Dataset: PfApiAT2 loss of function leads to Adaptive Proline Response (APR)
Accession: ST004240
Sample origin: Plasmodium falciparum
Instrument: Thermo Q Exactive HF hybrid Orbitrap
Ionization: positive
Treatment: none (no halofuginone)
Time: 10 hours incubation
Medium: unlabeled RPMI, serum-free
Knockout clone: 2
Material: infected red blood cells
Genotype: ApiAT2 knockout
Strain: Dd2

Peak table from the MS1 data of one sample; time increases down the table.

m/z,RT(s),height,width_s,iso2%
126.128,525,3.0e5,20,-
239.016,525,2.4e5,6,-
102.128,526,1.5e6,4,-
144.982,526,1.2e6,1,-
83.060,526,4.7e5,35,-
168.113,526,2.5e5,3,-
147.076,526,4.7e5,31,-
141.006,527,5.1e5,1,-
186.213,527,5.2e5,9,-
186.149,527,3.1e5,5,-
166.053,527,2.5e5,5,-
288.289,528,2.8e5,36,-
89.060,528,2.4e5,75,-
256.639,528,1.2e6,7,-
196.181,528,4.8e5,4,-
205.120,528,3.1e5,4,-
72.081,529,2.9e5,6,-
247.633,529,2.8e5,3,-
226.105,529,7.0e5,3,-
126.128,529,2.6e5,9,-
124.087,530,1.5e6,2,-
145.049,530,9.0e5,4,-
123.081,530,6.7e5,9,-
85.028,530,5.5e5,3,-
384.187,530,5.2e5,5,-
205.120,530,5.0e5,2,-
140.961,530,3.4e5,32,-
257.141,530,2.7e5,7,-
167.031,530,2.5e5,4,-
125.986,531,1.0e6,2,-
118.086,531,1.8e6,7,-
404.213,531,2.4e5,4,-
186.214,531,4.6e5,10,-
214.081,531,3.8e5,10,-
124.087,531,1.4e6,5,-
493.650,531,4.7e5,4,-
186.228,532,3.7e5,6,-
84.960,532,1.2e6,2,-
215.089,532,3.0e5,37,-
84.960,533,1.9e6,1,-
148.121,534,3.8e5,5,-
70.065,534,2.5e5,5,-
353.219,534,6.0e5,9,-
252.095,534,5.9e5,4,-
116.071,534,1.1e6,5,-
368.228,534,4.3e5,6,-
168.099,535,3.0e5,3,-
244.129,536,8.3e5,4,-
193.973,536,3.3e5,10,-
124.087,536,1.3e6,4,-
122.547,536,3.8e5,10,-
102.034,536,3.1e5,2,-
187.218,536,2.8e5,11,-
185.023,536,5.8e5,11,-
168.016,536,2.4e5,12,-
146.165,537,1.1e6,2,-
255.943,537,3.2e5,8,-
152.947,537,5.0e5,14,-
214.917,537,4.6e5,8,-
186.213,537,4.6e5,6,-
129.979,537,2.4e5,12,-
208.039,538,5.7e5,12,-
232.928,538,4.1e5,9,-
177.957,538,2.4e5,9,-
75.100,539,7.0e5,2,-
111.039,539,3.2e5,8,-
99.531,539,2.5e5,5,-
331.649,539,2.5e5,2,-
119.090,539,8.5e5,1,-
162.104,539,2.8e5,5,-
104.107,539,2.5e6,4,-
248.149,539,6.7e5,5,-
184.094,539,3.8e5,6,-
508.659,539,3.7e5,5,-
102.034,539,3.1e5,6,-
164.116,540,3.4e5,5,-
119.090,541,1.7e6,3,-
213.123,541,7.6e5,8,-
508.993,541,2.7e5,3,-
163.109,541,2.4e5,5,-
508.325,541,5.5e5,5,-
124.087,541,1.3e6,17,-
186.213,541,4.6e5,6,-
138.055,542,1.5e6,4,-
200.128,542,2.7e5,6,-
216.096,542,2.6e5,11,-
189.134,542,5.9e5,3,-
186.213,543,4.4e5,5,-
186.230,543,4.7e5,10,-
485.198,543,4.6e5,8,-
144.982,543,1.0e6,9,-
156.042,545,2.5e6,3,-
186.213,545,5.4e5,7,-
202.144,545,2.6e5,6,-
139.097,546,2.8e5,4,-
555.352,546,2.9e5,4,-
203.219,546,2.7e5,51,-
344.090,546,2.7e5,4,-
126.990,547,2.8e5,8,-
214.100,547,4.0e5,39,-
215.089,547,3.4e5,10,-
236.168,547,3.0e5,3,-
303.300,548,6.3e5,4,-
206.140,548,2.8e5,6,-
309.137,548,3.4e5,5,-
235.165,548,2.3e6,3,-
119.083,548,1.7e6,5,-
142.026,549,1.2e6,13,-
523.001,549,6.0e5,2,-
273.121,549,4.5e5,4,-
143.154,549,2.4e5,110,-
186.229,549,4.6e5,6,-
187.218,550,3.0e5,8,-
255.145,551,4.7e5,5,-
118.066,551,6.1e5,3,-
104.107,552,1.8e6,2,-
186.213,552,4.5e5,6,-
163.133,552,2.0e6,51,-
102.128,552,1.4e6,13,-
265.176,552,9.3e5,13,-
208.039,552,3.4e5,9,-
104.107,553,1.6e6,2,-
118.065,554,7.0e5,2,-
274.103,554,3.0e5,5,-
375.223,555,1.1e6,6,-
186.112,555,8.1e5,5,-
118.065,555,7.0e5,1,-
104.107,555,1.3e6,4,-
84.960,555,1.3e6,3,-
144.982,556,1.1e6,3,-
127.123,556,2.8e5,6,-
537.676,557,4.4e5,5,-
577.366,557,3.1e5,5,-
186.230,557,5.0e5,14,-
102.128,558,1.3e6,2,-
269.160,558,4.4e5,4,-
187.218,558,2.7e5,6,-
577.868,558,2.5e5,5,-
175.109,558,4.5e5,4,-
175.108,558,2.5e5,3,-
292.197,559,1.9e6,5,-
335.063,559,3.3e5,10,-
186.213,559,4.8e5,10,-
276.101,559,4.5e5,5,-
214.079,559,4.3e5,28,-
219.082,559,3.0e5,5,-
179.090,559,2.8e5,5,-
349.230,560,2.2e6,4,-
176.116,560,1.9e6,5,-
197.101,560,1.8e6,5,-
158.092,560,8.3e5,5,-
130.097,560,6.8e5,6,-
131.129,560,5.8e5,4,-
371.212,560,5.7e5,4,-
450.212,560,3.2e5,4,-
215.089,560,3.0e5,11,-
186.214,561,4.8e5,5,-
213.075,561,3.6e5,7,-
129.139,561,2.6e5,16,-
125.986,561,2.6e6,4,-
70.065,561,3.0e5,4,-
72.081,561,2.6e5,8,-
306.213,562,2.5e5,3,-
70.065,562,2.5e5,2,-
216.096,562,3.1e5,14,-
144.095,562,4.3e5,5,-
216.096,563,3.2e5,17,-
200.128,563,8.7e5,5,-
118.065,563,8.1e5,11,-
186.213,563,4.2e5,4,-
243.182,563,2.7e5,4,-
175.128,564,3.0e5,6,-
72.081,564,4.1e5,3,-
147.076,564,4.0e5,7,-
203.150,564,1.6e6,4,-
309.178,564,8.5e5,3,-
182.058,564,4.8e5,4,-
175.112,564,3.1e5,1,-
166.084,565,1.5e6,5,-
332.561,565,6.9e5,7,-
664.115,565,2.3e6,7,-
123.055,565,2.2e6,5,-
186.213,565,4.6e5,3,-
552.686,565,2.8e5,5,-
187.218,565,2.8e5,8,-
260.196,565,2.5e5,3,-
146.106,565,4.0e5,3,-
86.096,565,3.2e5,1,-
102.128,565,1.3e6,6,-
251.096,566,3.1e5,5,-
115.087,566,1.8e6,2,-
89.107,566,8.8e5,1,-
552.352,566,2.8e5,5,-
70.065,566,8.3e5,2,-
134.100,566,3.2e5,4,-
599.880,567,2.4e5,6,-
102.128,567,1.4e6,9,-
86.096,567,1.1e6,2,-
70.065,567,9.2e5,3,-
155.079,567,3.8e5,4,-
599.379,568,3.5e5,6,-
214.079,568,4.6e5,13,-
125.986,569,2.2e6,10,-
103.123,569,9.4e5,2,-
118.065,569,7.8e5,12,-
186.230,569,4.8e5,11,-
110.071,569,1.4e6,5,-
130.086,570,1.3e6,2,-
227.113,570,1.3e6,5,-
103.123,571,2.0e6,2,-
84.960,571,8.5e5,18,-
214.080,571,4.0e5,14,-
110.071,572,1.7e6,2,-
103.123,572,1.6e6,2,-
84.081,572,7.2e5,2,-
417.197,573,1.1e6,7,-
124.087,573,7.9e5,2,-
163.144,573,2.6e5,4,-
178.058,573,2.5e6,6,-
110.071,573,2.0e6,3,-
111.039,573,6.1e5,2,-
194.032,573,6.0e5,6,-
122.547,573,5.4e5,1,-
133.097,573,1.4e6,2,-
145.133,573,7.8e5,5,-
129.102,573,7.7e5,2,-
191.076,573,3.7e5,5,-
84.081,573,1.5e6,2,-
231.065,573,2.8e5,5,-
73.084,574,2.3e6,5,-
255.145,574,7.9e5,3,-
169.094,574,1.5e6,4,-
567.026,574,3.5e5,1,-
350.218,574,2.7e5,3,-
331.147,574,1.3e6,5,-
347.121,574,4.5e5,6,-
233.160,574,3.4e5,6,-
215.089,575,3.2e5,35,-
226.116,575,3.2e5,3,-
246.181,575,1.6e6,4,-
187.218,576,2.4e5,4,-
124.087,577,8.4e5,5,-
251.054,577,5.5e5,4,-
125.986,577,1.8e6,2,-
102.128,577,1.3e6,3,-
167.013,577,1.0e6,47,-
385.191,577,5.0e5,9,-
235.080,578,2.0e6,4,-
186.213,578,5.2e5,7,-
406.169,578,2.5e5,9,-
621.392,578,3.8e5,5,-
214.101,578,1.6e6,5,-
319.072,579,2.6e5,14,-
186.230,579,4.6e5,9,-
125.986,580,1.9e6,4,-
123.056,580,1.3e6,10,-
124.087,580,7.8e5,2,-
146.165,580,2.5e6,3,-
102.128,580,1.2e6,3,-
203.139,581,4.7e5,4,-
214.079,581,4.0e5,16,-
102.128,582,1.2e6,2,-
214.100,582,5.7e5,45,-
186.229,582,4.5e5,6,-
298.150,582,3.7e5,3,-
141.066,582,3.5e5,6,-
118.065,583,7.9e5,5,-
163.133,584,1.9e6,7,-
125.986,584,1.7e6,4,-
102.128,584,1.2e6,3,-
581.702,584,2.5e5,2,-
272.106,585,2.7e5,5,-
104.107,585,6.9e5,2,-
234.144,585,3.5e5,7,-
125.986,586,1.3e6,2,-
104.107,587,6.9e5,3,-
124.087,587,7.3e5,1,-
83.060,588,4.1e5,49,-
124.087,588,7.7e5,2,-
186.215,588,5.3e5,14,-
434.948,588,3.6e5,5,-
187.218,589,2.6e5,3,-
125.986,589,1.6e6,2,-
235.184,589,9.8e5,5,-
102.128,589,1.2e6,4,-
643.405,589,3.7e5,5,-
216.096,589,2.7e5,45,-
124.087,590,6.8e5,1,-
104.107,590,6.7e5,26,-
84.960,591,6.5e5,5,-
187.219,592,2.6e5,2,-
145.051,592,3.0e5,2,-
161.128,592,4.4e5,4,-
125.986,592,1.6e6,3,-
268.110,592,3.7e5,5,-
146.043,592,2.7e5,5,-
266.109,593,6.6e5,5,-
187.218,593,2.8e5,2,-
74.098,594,2.4e5,2,-
123.069,594,2.4e5,3,-
204.134,595,5.5e5,5,-
157.133,595,3.0e5,4,-
251.629,595,2.7e5,4,-
262.139,595,6.9e5,7,-
114.092,595,4.2e5,137,-
156.149,595,3.2e5,4,-
125.986,595,1.5e6,3,-
219.134,595,6.2e5,5,-
102.128,596,1.2e6,4,-
186.213,596,5.7e5,24,-
408.130,596,5.0e5,14,-
186.214,596,4.7e5,2,-
187.219,596,2.4e5,2,-
189.173,596,3.0e5,5,-
408.632,596,2.7e5,7,-
200.176,597,3.1e5,10,-
376.255,597,2.4e5,5,-
186.213,597,4.9e5,5,-
102.128,598,1.2e6,3,-
72.081,599,1.9e6,2,-
124.087,599,7.3e5,4,-
239.139,599,6.5e5,6,-
262.644,599,5.6e5,5,-
118.086,600,2.2e6,6,-
125.986,600,1.5e6,10,-
449.623,600,5.4e5,5,-
337.678,600,4.7e5,5,-
665.418,600,4.4e5,5,-
146.980,600,3.8e5,60,-
102.128,600,1.3e6,3,-
171.149,600,1.0e6,10,-
84.960,600,6.5e5,17,-
143.997,600,4.6e5,7,-
212.121,600,2.8e5,5,-
449.958,601,4.0e5,5,-
72.081,601,1.9e6,3,-
275.207,601,6.5e5,4,-
362.758,601,5.9e5,4,-
186.214,602,4.9e5,7,-
72.081,602,1.7e6,1,-
186.230,602,5.1e5,42,-
102.128,603,1.2e6,2,-
75.100,603,6.8e5,16,-
118.086,604,2.3e6,4,-
72.081,604,1.6e6,4,-
124.087,604,7.7e5,6,-
223.634,605,8.9e5,4,-
129.139,606,3.7e5,43,-
187.218,606,2.5e5,6,-
102.128,607,1.2e6,2,-
244.111,607,4.9e5,4,-
118.065,607,8.3e5,16,-
125.986,608,1.4e6,2,-
124.087,608,7.8e5,4,-
75.100,608,6.0e5,5,-
186.213,608,5.6e5,11,-
143.997,608,4.6e5,23,-
102.128,608,1.3e6,2,-
72.081,609,1.4e6,3,-
144.982,609,7.6e5,52,-
272.171,609,2.9e5,4,-
125.986,609,1.4e6,3,-
136.589,609,2.7e5,3,-
125.986,612,1.2e6,2,-
124.087,612,7.1e5,6,-
161.128,612,2.8e5,5,-
187.218,612,2.5e5,5,-
84.960,612,5.9e5,52,-
687.431,612,3.2e5,6,-
464.299,612,6.3e5,7,-
324.212,612,4.0e5,13,-
257.197,612,2.4e5,5,-
118.065,613,7.1e5,3,-
186.213,613,5.2e5,9,-
125.986,614,1.3e6,2,-
215.618,614,9.2e5,4,-
309.228,614,6.3e5,5,-
430.229,614,2.9e5,4,-
125.986,615,1.3e6,1,-
253.129,615,5.4e5,4,-
215.089,615,3.3e5,18,-
102.128,615,1.3e6,3,-
239.106,615,3.9e5,5,-
362.758,615,3.3e5,5,-
186.213,616,5.4e5,9,-
116.071,616,5.1e5,35,-
187.218,616,2.5e5,4,-
125.986,617,1.3e6,2,-
122.587,617,8.6e5,2,-
118.086,617,2.3e6,6,-
163.133,617,2.0e6,33,-
124.087,617,6.7e5,2,-
266.147,617,3.5e5,4,-
130.086,617,3.5e5,5,-
147.113,617,2.9e5,5,-
125.986,618,1.5e6,3,-
186.214,618,4.3e5,4,-
118.065,619,6.8e5,3,-
124.087,619,7.0e5,2,-
187.218,620,2.4e5,1,-
